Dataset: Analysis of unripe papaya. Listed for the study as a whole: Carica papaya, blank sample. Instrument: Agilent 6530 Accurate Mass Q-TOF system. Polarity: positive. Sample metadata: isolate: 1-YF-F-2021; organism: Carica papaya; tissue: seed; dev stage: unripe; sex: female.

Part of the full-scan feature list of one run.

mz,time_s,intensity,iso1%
228.194,1686,1.4e3,-
164.078,1688,1.2e3,-
223.987,1689,1.4e3,-
228.191,1690,1.4e3,-
261.108,1691,3.1e3,24
230.244,1692,1.2e3,-
228.194,1693,1.3e3,-
59.051,1694,1.2e3,-
143.000,1696,1.5e3,-
237.180,1697,1.3e3,-
168.049,1698,2.4e3,-
270.166,1698,1.3e3,-
415.208,1700,1.6e3,-
261.108,1703,3.4e3,-
127.023,1703,3.7e3,-
240.131,1704,1.2e3,-
240.131,1706,1.2e3,-
171.147,1707,1.8e3,-
258.276,1713,2.4e3,-
112.118,1714,1.9e3,-
301.130,1715,1.3e3,-
69.070,1716,3.7e3,-
217.177,1716,3.1e3,-
286.158,1716,1.5e3,-
129.126,1717,1.7e3,-
172.096,1717,1.3e3,-
112.119,1717,2.4e3,-
228.195,1719,1.6e3,-
182.966,1721,1.2e3,-
415.208,1724,3.3e3,26
446.249,1724,1.4e3,-
59.052,1725,1.2e3,-
237.112,1726,1.5e3,-
163.036,1726,1.6e3,-
454.289,1727,1.5e3,-
228.194,1728,1.4e3,-
152.038,1731,1.2e3,-
537.300,1732,1.7e3,-
532.345,1732,2.5e3,39
353.265,1732,2.0e3,-
399.355,1733,1.8e3,-
497.340,1733,1.4e3,-
415.209,1734,1.2e3,-
111.043,1736,1.5e3,-
195.103,1736,1.8e3,-
171.100,1736,3.2e3,-
172.097,1736,1.3e3,-
129.053,1737,2.7e3,-
189.111,1737,1.5e3,-
225.090,1738,1.5e3,-
195.105,1738,1.5e3,-
215.163,1738,1.3e3,-
240.130,1739,1.3e3,-
388.212,1743,1.4e3,-
240.132,1747,1.2e3,-
302.230,1748,1.4e3,-
114.088,1749,1.4e3,-
143.000,1749,1.5e3,-
59.051,1749,1.2e3,-
228.194,1750,1.7e3,-
332.115,1751,1.6e3,-
112.006,1751,1.6e3,-
237.182,1752,1.6e3,-
332.117,1753,3.0e3,24
302.234,1753,1.4e3,-
315.090,1753,1.9e3,-
298.081,1753,1.7e3,-
281.050,1753,1.3e3,-
302.230,1754,1.3e3,-
522.354,1755,2.8e3,-
559.388,1755,1.6e3,77
414.225,1756,1.5e3,-
537.878,1760,1.8e3,-
537.375,1761,3.2e3,27
221.116,1762,3.6e3,-
200.199,1765,2.6e3,17
111.009,1768,1.4e3,-
253.175,1769,1.6e3,-
435.247,1769,1.8e3,-
494.353,1769,1.7e3,-
280.260,1769,1.4e3,-
480.305,1770,1.5e3,-
417.238,1771,1.7e3,-
253.179,1773,2.1e3,-
270.168,1774,1.2e3,-
270.172,1777,1.2e3,-
240.129,1777,1.4e3,-
280.260,1777,1.2e3,-
125.986,1778,1.5e3,-
320.240,1779,1.4e3,-
435.249,1780,1.3e3,-
117.091,1780,1.2e3,-
440.812,1781,1.4e3,62
228.194,1782,1.7e3,-
111.115,1782,1.3e3,-
59.052,1782,1.3e3,-
270.168,1783,1.3e3,-
219.193,1783,3.2e3,19
236.220,1783,2.1e3,-
228.197,1784,1.4e3,-
418.798,1785,1.7e3,-
836.589,1786,1.7e3,-
158.152,1786,1.2e3,-
419.308,1786,2.2e3,-
792.565,1787,1.2e3,-
112.006,1788,1.3e3,-
284.184,1788,2.7e3,-
197.096,1788,1.5e3,-
268.161,1788,2.1e3,-
320.241,1790,1.2e3,35
793.565,1791,2.1e3,28
792.562,1792,3.8e3,-
396.785,1793,1.8e3,-
304.297,1795,1.4e3,-
383.785,1797,1.4e3,-
383.284,1797,3.3e3,35
270.169,1798,1.4e3,-
279.159,1799,1.3e3,-
240.130,1799,1.2e3,-
437.370,1800,1.4e3,43
286.235,1801,1.4e3,-
425.205,1804,1.5e3,37
355.227,1805,1.5e3,-
199.167,1806,1.3e3,-
405.799,1807,1.2e3,-
229.142,1807,3.0e3,-
172.095,1808,1.4e3,-
661.488,1809,3.7e3,-
386.193,1810,1.9e3,-
240.130,1812,1.5e3,-
270.171,1812,1.3e3,-
59.053,1812,1.3e3,-
114.091,1812,1.9e3,-
172.097,1814,1.2e3,-
617.462,1815,2.9e3,23
171.146,1815,1.5e3,-
168.047,1817,1.5e3,-
172.096,1817,1.4e3,-
534.358,1817,1.4e3,50
405.298,1818,1.8e3,-
356.349,1818,1.4e3,-
267.171,1820,3.0e3,-
267.168,1820,2.8e3,-
117.089,1820,1.2e3,-
471.336,1822,1.3e3,-
208.176,1823,1.4e3,-
304.294,1823,1.4e3,-
573.439,1824,2.8e3,-
59.053,1825,1.2e3,-
228.196,1825,2.1e3,-
130.158,1826,1.3e3,-
172.097,1828,1.4e3,-
529.408,1830,3.6e3,-
270.168,1830,1.6e3,-
268.172,1831,1.2e3,-
130.051,1832,1.3e3,-
261.109,1833,2.6e3,-
449.324,1833,1.5e3,-
316.281,1833,1.4e3,-
463.339,1836,1.4e3,-
441.332,1836,1.2e3,-
267.176,1837,1.2e3,-
168.049,1838,1.5e3,-
172.096,1838,1.5e3,-
405.297,1838,1.5e3,-
441.345,1838,1.4e3,-
427.307,1838,1.3e3,-
228.191,1839,1.5e3,-
207.170,1843,1.6e3,-
270.169,1843,1.4e3,-
337.214,1843,1.7e3,-
168.049,1844,1.5e3,-
261.108,1844,3.7e3,-
168.051,1844,1.5e3,-
199.167,1844,1.3e3,-
219.175,1844,1.6e3,-
172.098,1844,1.4e3,-
270.169,1846,1.4e3,-
258.242,1847,1.2e3,-
59.054,1847,1.3e3,-
130.158,1847,1.3e3,-
379.302,1848,1.4e3,-
344.101,1848,1.2e3,-
358.118,1848,1.9e3,-
441.343,1848,1.4e3,-
172.097,1849,1.6e3,-
279.228,1849,1.8e3,-
427.313,1850,1.5e3,-
572.432,1851,1.3e3,-
353.301,1851,1.2e3,-
270.169,1853,1.2e3,-
499.311,1853,1.3e3,-
353.305,1854,2.3e3,-
207.170,1854,1.2e3,-
372.344,1855,2.6e3,32
258.239,1855,1.3e3,-
449.325,1855,1.2e3,-
117.091,1857,1.2e3,-
427.312,1859,1.3e3,-
335.278,1859,1.4e3,-
